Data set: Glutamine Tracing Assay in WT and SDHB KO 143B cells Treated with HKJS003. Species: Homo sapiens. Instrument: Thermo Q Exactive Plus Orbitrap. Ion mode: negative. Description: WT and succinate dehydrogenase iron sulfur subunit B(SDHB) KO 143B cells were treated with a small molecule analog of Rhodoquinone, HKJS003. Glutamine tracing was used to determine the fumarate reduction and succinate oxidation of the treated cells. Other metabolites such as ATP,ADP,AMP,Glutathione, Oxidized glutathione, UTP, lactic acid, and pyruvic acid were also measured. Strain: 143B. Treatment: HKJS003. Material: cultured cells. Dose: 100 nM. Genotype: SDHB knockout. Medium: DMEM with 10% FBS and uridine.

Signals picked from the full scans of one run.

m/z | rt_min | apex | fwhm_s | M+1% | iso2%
259.013 | 10.73 | 6.0e4 | 28 | - | -
126.019 | 10.73 | 5.1e4 | 13 | - | -
136.039 | 10.73 | 5.0e4 | 9 | - | -
246.062 | 10.73 | 9.2e4 | 10 | - | -
286.119 | 10.75 | 8.0e4 | 9 | - | -
285.122 | 10.75 | 5.2e4 | 12 | - | -
336.036 | 10.75 | 5.1e4 | 12 | - | -
275.089 | 10.76 | 1.5e5 | 10 | 8 | -
638.145 | 10.78 | 8.3e4 | 13 | - | -
588.076 | 10.78 | 6.9e4 | 15 | - | -
267.087 | 10.78 | 5.1e4 | 12 | - | -
261.073 | 10.80 | 3.1e5 | 12 | 13 | -
614.154 | 10.80 | 6.8e4 | 12 | - | -
155.070 | 10.80 | 5.2e4 | 22 | - | -
155.045 | 10.80 | 5.2e4 | 6 | - | -
310.584 | 10.81 | 2.6e5 | 10 | - | -
677.100 | 10.81 | 1.2e5 | 14 | - | -
615.158 | 10.81 | 1.1e5 | 10 | - | -
668.064 | 10.81 | 7.9e4 | 16 | - | -
639.142 | 10.81 | 7.7e4 | 12 | - | -
644.159 | 10.81 | 7.2e4 | 10 | 46 | -
669.062 | 10.81 | 6.5e4 | 15 | 59 | 17
643.161 | 10.81 | 5.6e4 | 15 | - | -
308.076 | 10.82 | 3.2e5 | 10 | 34 | -
674.078 | 10.82 | 2.4e5 | 13 | 54 | 24
229.046 | 10.82 | 2.3e5 | 12 | 7 | -
310.086 | 10.82 | 2.2e5 | 10 | - | -
678.097 | 10.82 | 2.2e5 | 10 | - | -
679.094 | 10.82 | 2.0e5 | 10 | 63 | 27
672.083 | 10.82 | 1.8e5 | 13 | - | -
409.061 | 10.82 | 1.2e5 | 9 | - | -
404.044 | 10.82 | 1.1e5 | 10 | - | -
714.131 | 10.82 | 1.0e5 | 9 | - | -
203.057 | 10.82 | 8.4e4 | 23 | - | -
132.019 | 10.82 | 8.3e4 | 17 | - | -
410.058 | 10.82 | 8.2e4 | 9 | 18 | -
667.065 | 10.82 | 7.5e4 | 16 | - | -
172.051 | 10.82 | 6.5e4 | 28 | - | -
185.046 | 10.82 | 6.5e4 | 16 | - | -
145.086 | 10.82 | 6.3e4 | 55 | - | -
176.082 | 10.82 | 6.3e4 | 25 | - | -
117.068 | 10.82 | 6.2e4 | 19 | - | -
372.927 | 10.82 | 5.7e4 | 10 | - | -
307.578 | 10.83 | 3.4e5 | 10 | - | -
273.002 | 10.83 | 1.3e5 | 10 | - | -
305.568 | 10.83 | 7.7e4 | 9 | - | -
673.080 | 10.85 | 2.6e5 | 13 | - | -
138.970 | 10.85 | 1.6e5 | 19 | - | -
345.025 | 10.85 | 1.5e5 | 9 | - | -
620.175 | 10.85 | 1.5e5 | 10 | - | -
311.084 | 10.85 | 1.2e5 | 12 | 44 | -
305.069 | 10.85 | 1.1e5 | 10 | - | -
374.943 | 10.85 | 1.0e5 | 8 | 15 | -
715.128 | 10.85 | 9.2e4 | 10 | - | -
720.145 | 10.85 | 8.4e4 | 9 | - | -
169.051 | 10.85 | 7.6e4 | 15 | - | -
248.054 | 10.85 | 7.5e4 | 10 | - | -
252.915 | 10.85 | 1.1e5 | 9 | - | -
194.936 | 10.87 | 3.9e5 | 16 | - | -
254.904 | 10.87 | 1.8e5 | 10 | - | -
370.969 | 10.87 | 1.7e5 | 6 | - | -
140.046 | 10.87 | 1.2e5 | 31 | - | -
193.073 | 10.87 | 9.9e4 | 20 | - | -
176.046 | 10.87 | 9.9e4 | 6 | - | -
159.030 | 10.87 | 8.5e4 | 22 | - | -
104.024 | 10.87 | 7.3e4 | 6 | - | -
188.093 | 10.87 | 6.8e4 | 22 | - | -
123.030 | 10.87 | 6.1e4 | 10 | - | -
253.084 | 10.87 | 6.0e4 | 9 | - | -
264.943 | 10.87 | 5.7e4 | 10 | - | -
372.985 | 10.90 | 3.7e5 | 10 | 8 | 3
197.885 | 10.90 | 1.5e5 | 10 | - | -
282.953 | 10.90 | 1.4e5 | 9 | - | -
216.981 | 10.90 | 1.4e5 | 19 | - | -
251.064 | 10.90 | 6.4e4 | 9 | - | -
296.820 | 10.90 | 6.0e4 | 24 | - | -
196.923 | 10.92 | 4.7e5 | 10 | - | -
216.909 | 10.92 | 4.7e5 | 12 | - | -
118.941 | 10.92 | 2.7e5 | 13 | - | -
97.958 | 10.92 | 1.9e5 | 12 | - | -
98.963 | 10.92 | 1.7e5 | 12 | - | -
505.932 | 10.92 | 1.5e5 | 13 | - | -
216.919 | 10.92 | 1.5e5 | 19 | - | -
195.926 | 10.92 | 9.9e4 | 7 | - | -
130.050 | 10.92 | 5.6e4 | 10 | - | -
261.836 | 10.92 | 5.4e4 | 7 | - | -
119.034 | 10.92 | 5.1e4 | 16 | - | -
260.840 | 10.93 | 6.6e4 | 9 | - | -
402.995 | 10.95 | 3.3e5 | 15 | 10 | 3
179.882 | 10.95 | 1.3e5 | 7 | - | -
76.003 | 10.95 | 9.7e4 | 23 | - | -
79.956 | 10.95 | 8.8e4 | 10 | - | -
176.916 | 10.95 | 8.7e4 | 9 | - | -
187.097 | 10.95 | 7.9e4 | 87 | - | -
153.030 | 10.95 | 6.4e4 | 28 | - | -
274.965 | 10.95 | 5.9e4 | 10 | - | -
153.091 | 10.95 | 5.6e4 | 6 | - | -
252.960 | 10.95 | 5.5e4 | 11 | - | -
213.149 | 10.95 | 5.5e4 | 54 | - | -
602.911 | 10.95 | 1.4e5 | 10 | - | -
550.937 | 10.95 | 1.1e5 | 14 | 24 | 15
506.928 | 10.95 | 1.1e5 | 15 | 16 | -
251.962 | 10.97 | 3.1e5 | 14 | 25 | -
199.073 | 10.97 | 8.4e4 | 31 | - | -
177.041 | 10.97 | 7.8e4 | 38 | - | -
199.133 | 10.97 | 7.8e4 | 168 | - | -
115.029 | 10.97 | 6.8e4 | 6 | - | -
486.969 | 10.97 | 5.8e4 | 17 | - | -
189.041 | 10.97 | 5.2e4 | 6 | - | -
197.040 | 10.99 | 1.0e5 | 16 | - | -
176.057 | 10.99 | 9.8e4 | 23 | - | -
89.013 | 10.99 | 9.4e4 | 17 | - | -
155.035 | 10.99 | 9.2e4 | 7 | - | -
175.015 | 10.99 | 7.6e4 | 12 | - | -
170.046 | 10.99 | 7.6e4 | 15 | - | -
149.054 | 10.99 | 7.4e4 | 15 | - | -
198.040 | 10.99 | 7.3e4 | 41 | - | -
358.916 | 10.99 | 7.0e4 | 9 | - | -
290.945 | 10.99 | 6.7e4 | 15 | - | -
143.035 | 10.99 | 6.5e4 | 7 | - | -
219.088 | 10.99 | 6.3e4 | 13 | - | -
162.893 | 10.99 | 5.7e4 | 31 | - | -
442.018 | 10.99 | 5.7e4 | 13 | - | -
182.046 | 10.99 | 5.7e4 | 6 | - | -
338.005 | 10.99 | 5.6e4 | 29 | - | -
118.004 | 10.99 | 5.5e4 | 9 | - | -
218.068 | 10.99 | 5.3e4 | 10 | - | -
290.968 | 11.00 | 7.5e4 | 9 | - | -
114.018 | 11.02 | 3.8e5 | 20 | - | -
177.022 | 11.02 | 3.3e5 | 13 | - | -
147.030 | 11.02 | 1.3e5 | 31 | - | -
294.994 | 11.02 | 1.2e5 | 23 | - | -
353.899 | 11.02 | 1.1e5 | 9 | - | -
158.035 | 11.02 | 9.0e4 | 55 | - | -
176.082 | 11.02 | 8.7e4 | 15 | - | -
185.046 | 11.02 | 6.8e4 | 15 | - | -
357.913 | 11.02 | 5.9e4 | 9 | - | -
117.045 | 11.02 | 5.7e4 | 26 | - | -
172.070 | 11.02 | 5.6e4 | 10 | - | -
132.039 | 11.02 | 5.4e4 | 6 | - | -
136.039 | 11.02 | 5.1e4 | 23 | - | -
176.018 | 11.04 | 2.9e5 | 12 | - | -
184.954 | 11.04 | 1.0e5 | 20 | - | -
162.030 | 11.04 | 7.3e4 | 15 | - | -
113.060 | 11.04 | 7.2e4 | 213 | - | -
87.035 | 11.04 | 6.8e4 | 10 | - | -
436.956 | 11.04 | 6.0e4 | 12 | - | -
108.032 | 11.04 | 5.3e4 | 6 | - | -
542.929 | 11.04 | 5.2e4 | 17 | - | -
299.007 | 11.05 | 5.1e4 | 26 | - | -
132.028 | 11.07 | 1.8e5 | 13 | - | -
141.030 | 11.07 | 6.1e4 | 9 | - | -
174.012 | 11.07 | 6.1e4 | 12 | - | -
104.034 | 11.07 | 5.6e4 | 39 | - | -
130.050 | 11.07 | 5.3e4 | 13 | - | -
168.990 | 11.09 | 2.3e5 | 17 | - | -
113.014 | 11.09 | 1.4e5 | 22 | - | -
700.969 | 11.09 | 6.2e4 | 13 | - | -
99.007 | 11.09 | 5.4e4 | 6 | - | -
203.068 | 11.09 | 5.1e4 | 6 | - | -
115.003 | 11.09 | 5.1e4 | 6 | - | -
194.946 | 11.12 | 1.8e5 | 65 | - | -
480.931 | 11.12 | 5.7e4 | 35 | - | -
241.012 | 11.12 | 5.5e4 | 19 | - | -
438.915 | 11.12 | 1.8e5 | 12 | 17 | -
155.107 | 11.14 | 7.9e4 | 149 | - | -
175.024 | 11.14 | 6.4e4 | 7 | - | -
360.971 | 11.16 | 4.6e5 | 20 | - | -
200.057 | 11.16 | 1.4e5 | 39 | - | -
199.062 | 11.16 | 1.4e5 | 16 | - | -
160.062 | 11.16 | 1.4e5 | 39 | - | -
211.073 | 11.16 | 1.3e5 | 25 | - | -
159.030 | 11.16 | 1.2e5 | 15 | - | -
169.051 | 11.16 | 1.1e5 | 15 | - | -
137.046 | 11.16 | 9.9e4 | 15 | - | -
172.051 | 11.16 | 8.9e4 | 6 | - | -
217.073 | 11.16 | 8.8e4 | 20 | - | -
155.035 | 11.16 | 8.5e4 | 6 | - | -
164.115 | 11.16 | 8.1e4 | 173 | - | -
115.029 | 11.16 | 7.9e4 | 6 | - | -
215.093 | 11.16 | 7.3e4 | 6 | - | -
132.039 | 11.16 | 7.1e4 | 6 | - | -
149.035 | 11.16 | 6.8e4 | 32 | - | -
147.055 | 11.16 | 6.7e4 | 15 | - | -
143.035 | 11.16 | 6.5e4 | 6 | - | -
223.073 | 11.16 | 6.5e4 | 26 | - | -
182.046 | 11.16 | 6.2e4 | 6 | - | -
252.100 | 11.16 | 6.0e4 | 9 | - | -
189.041 | 11.16 | 5.9e4 | 6 | - | -
230.068 | 11.16 | 5.9e4 | 26 | - | -
194.901 | 11.16 | 5.8e4 | 15 | - | -
257.116 | 11.16 | 5.6e4 | 13 | - | -
190.062 | 11.16 | 5.5e4 | 22 | - | -
123.030 | 11.16 | 5.1e4 | 10 | - | -
129.038 | 11.16 | 5.1e4 | 31 | - | -
678.986 | 11.17 | 1.0e5 | 13 | 19 | -
398.956 | 11.19 | 1.7e5 | 18 | - | -
458.949 | 11.19 | 1.4e5 | 23 | - | -
604.071 | 11.19 | 8.5e4 | 12 | - | -
478.922 | 11.19 | 6.2e4 | 20 | - | -
